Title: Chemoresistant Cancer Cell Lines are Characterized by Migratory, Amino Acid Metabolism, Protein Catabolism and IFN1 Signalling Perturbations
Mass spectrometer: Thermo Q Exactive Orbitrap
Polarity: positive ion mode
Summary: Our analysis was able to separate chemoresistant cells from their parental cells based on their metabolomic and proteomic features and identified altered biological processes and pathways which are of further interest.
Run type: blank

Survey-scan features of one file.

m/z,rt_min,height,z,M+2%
192.8876,17.19,5.3e6,-,-
145.0014,17.23,2.9e6,-,-
144.9610,17.23,2.8e6,-,-
147.9775,17.26,1.8e6,-,-
322.8472,17.31,1.7e7,1,-
236.9170,17.31,4.5e6,-,-
413.7778,17.31,3.5e6,1,74
144.9728,17.31,2.5e6,-,-
144.9702,17.32,3.1e6,-,-
144.9634,17.35,2.1e6,-,-
233.9148,17.43,8.7e7,-,-
324.8455,17.43,2.4e7,-,-
326.8437,17.45,1.1e7,1,18
411.7800,17.46,2.2e6,-,-
144.9598,17.48,2.0e6,-,-
146.9925,17.48,1.8e6,-,-
145.9793,17.49,3.2e6,-,-
145.0051,17.51,1.7e6,-,-
146.1653,17.55,1.7e6,-,-
453.8452,17.58,1.8e6,-,-
235.9129,17.60,7.8e7,-,-
227.1754,17.60,4.6e7,-,-
194.8858,17.60,4.7e6,-,-
325.8489,17.60,2.1e6,-,-
244.8784,17.63,3.1e6,-,-
237.9111,17.64,1.8e7,1,-
144.9868,17.64,6.4e6,-,-
228.1790,17.64,6.0e6,-,-
283.8179,17.64,1.6e6,-,-
144.9658,17.70,2.1e6,-,-
112.0870,17.70,1.7e6,-,-
341.2624,17.72,1.0e7,-,-
118.0864,17.72,7.1e6,-,-
242.8805,17.72,2.6e6,-,-
106.0865,17.72,1.6e6,-,-
144.9940,17.77,4.1e6,-,-
341.7638,17.77,2.0e6,-,-
144.9665,17.81,1.7e6,-,-
144.9915,17.87,4.3e6,-,-
162.9846,17.87,1.6e6,-,-
